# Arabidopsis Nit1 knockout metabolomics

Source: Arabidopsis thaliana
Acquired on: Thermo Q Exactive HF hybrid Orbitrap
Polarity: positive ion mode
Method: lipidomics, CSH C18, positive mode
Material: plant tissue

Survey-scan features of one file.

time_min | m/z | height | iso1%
0.40 | 158.0924 | 8.2e5 | -
0.40 | 178.1262 | 7.9e5 | -
0.40 | 365.0662 | 7.6e5 | -
0.40 | 615.1685 | 7.5e5 | -
0.40 | 299.0531 | 7.3e5 | -
0.40 | 141.0659 | 6.8e5 | -
0.40 | 487.1923 | 6.5e5 | -
0.40 | 621.1596 | 6.3e5 | -
0.40 | 339.0688 | 6.3e5 | -
0.40 | 240.8663 | 3.5e6 | -
0.40 | 312.1434 | 3.3e6 | 14
0.40 | 341.8179 | 1.8e6 | -
0.40 | 270.1217 | 1.3e6 | -
0.40 | 393.1346 | 1.1e6 | -
0.40 | 307.1767 | 9.7e5 | -
0.40 | 526.0361 | 9.4e5 | -
0.40 | 256.0017 | 7.3e5 | -
0.40 | 372.9271 | 7.0e5 | -
0.40 | 559.1586 | 5.8e5 | -
0.41 | 274.8734 | 5.2e6 | -
0.41 | 252.0456 | 4.6e6 | -
0.41 | 317.1151 | 4.5e6 | 17
0.41 | 271.9757 | 3.8e6 | -
0.41 | 291.8636 | 2.6e6 | -
0.41 | 122.9246 | 2.5e6 | -
0.41 | 145.1449 | 2.5e6 | -
0.41 | 222.9883 | 2.0e6 | -
0.41 | 141.9129 | 1.6e6 | -
0.41 | 416.9988 | 1.5e6 | -
0.41 | 324.8278 | 1.5e6 | -
0.41 | 173.1399 | 1.5e6 | -
0.41 | 150.0775 | 1.4e6 | -
0.41 | 538.1326 | 1.3e6 | -
0.41 | 241.1548 | 1.0e6 | -
0.41 | 296.0661 | 1.0e6 | -
0.41 | 234.0022 | 9.9e5 | -
0.41 | 160.1082 | 8.4e5 | -
0.41 | 234.1254 | 8.2e5 | -
0.41 | 312.1681 | 7.9e5 | -
0.41 | 308.8539 | 7.1e5 | -
0.41 | 291.1817 | 5.2e5 | -
0.41 | 201.0889 | 4.9e5 | -
0.41 | 133.0608 | 4.9e5 | -
0.42 | 188.1758 | 2.2e6 | -
0.42 | 132.1263 | 2.0e6 | -
0.42 | 202.0300 | 2.0e6 | -
0.42 | 236.9050 | 1.2e6 | -
0.42 | 156.0422 | 1.2e6 | -
0.42 | 132.1020 | 1.1e6 | -
0.42 | 189.1598 | 9.5e5 | -
0.42 | 121.0649 | 8.1e5 | -
0.42 | 130.0977 | 7.6e5 | -
0.42 | 148.1139 | 7.3e5 | -
0.42 | 248.2081 | 6.5e5 | -
0.42 | 250.9357 | 4.7e5 | -
0.42 | 203.0140 | 4.3e6 | 7
0.42 | 170.0037 | 4.2e6 | -
0.42 | 198.0350 | 3.6e6 | -
0.42 | 175.1191 | 3.1e6 | -
0.42 | 284.1373 | 2.7e6 | -
0.42 | 166.0863 | 2.0e6 | -
0.42 | 151.0354 | 1.9e6 | -
0.42 | 233.0787 | 1.8e6 | -
0.42 | 168.0454 | 1.7e6 | -
0.42 | 189.0525 | 1.6e6 | -
0.42 | 233.1320 | 1.3e6 | -
0.42 | 179.1180 | 7.8e5 | -
0.42 | 177.1058 | 6.6e5 | -
0.42 | 139.0503 | 6.0e5 | -
0.43 | 147.0474 | 5.3e6 | 7
0.43 | 165.0581 | 3.1e6 | 9
0.43 | 132.0478 | 3.1e6 | -
0.43 | 147.0631 | 1.4e6 | -
0.43 | 195.1229 | 1.3e6 | -
0.43 | 220.1181 | 1.2e6 | -
0.43 | 239.1491 | 7.2e5 | -
0.43 | 245.0060 | 5.4e5 | -
0.44 | 191.1214 | 3.5e6 | -
0.44 | 277.0323 | 2.6e6 | -
0.44 | 305.0999 | 9.8e5 | -
0.44 | 200.0738 | 9.7e5 | -
0.44 | 123.0555 | 7.9e5 | -
0.44 | 245.1685 | 5.9e5 | -
0.44 | 316.2121 | 2.3e6 | 14
0.44 | 173.0576 | 2.2e6 | -
0.44 | 242.1153 | 1.8e6 | -
0.44 | 323.0531 | 1.5e6 | -
0.44 | 392.0744 | 9.1e5 | -
0.44 | 633.1465 | 6.0e5 | -
0.44 | 161.0632 | 5.2e5 | -
0.44 | 389.1578 | 5.1e5 | -
0.44 | 359.1169 | 4.6e5 | -
0.45 | 344.0534 | 4.6e6 | 15
0.45 | 575.1764 | 4.2e6 | 28
0.45 | 399.1532 | 3.8e6 | 18
0.45 | 829.2324 | 3.5e6 | 45
0.45 | 174.0948 | 3.0e6 | -
0.45 | 259.0482 | 2.6e6 | -
0.45 | 386.1577 | 1.4e6 | -
0.45 | 267.1108 | 1.2e6 | -
